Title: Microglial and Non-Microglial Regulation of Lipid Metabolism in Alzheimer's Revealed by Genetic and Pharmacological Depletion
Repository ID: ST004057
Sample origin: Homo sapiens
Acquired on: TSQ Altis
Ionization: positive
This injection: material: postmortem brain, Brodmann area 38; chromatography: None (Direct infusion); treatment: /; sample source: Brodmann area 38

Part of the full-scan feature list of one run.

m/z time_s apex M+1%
969.9 43 3.2e5 -
954.1 43 2.9e5 -
994.9 43 2.4e5 -
663.1 44 4.6e5 -
529.4 44 4.4e5 -
991.6 44 4.2e5 68
745.2 44 3.9e5 -
997.2 44 3.8e5 95
944.1 44 3.6e5 -
903.1 44 3.3e5 -
896.0 44 3.0e5 -
926.5 44 2.4e5 -
563.7 45 4.8e5 -
899.2 45 4.6e5 -
972.0 45 4.4e5 82
543.2 45 3.6e5 -
858.4 45 3.3e5 -
998.0 45 3.2e5 -
951.9 46 4.4e5 88
627.9 46 4.1e5 -
879.8 46 3.8e5 -
906.0 46 3.8e5 -
919.8 46 3.7e5 -
955.3 46 3.7e5 -
877.3 46 3.6e5 -
974.5 46 3.5e5 -
935.5 46 3.1e5 -
919.2 46 2.9e5 -
550.9 47 4.6e5 -
731.5 47 4.2e5 -
965.6 47 4.1e5 -
907.6 47 3.7e5 -
878.4 47 3.6e5 -
892.1 47 3.4e5 -
961.5 47 3.1e5 -
887.8 47 3.0e5 -
967.5 48 4.4e5 -
823.1 48 4.2e5 -
923.2 48 3.9e5 -
822.3 48 3.9e5 -
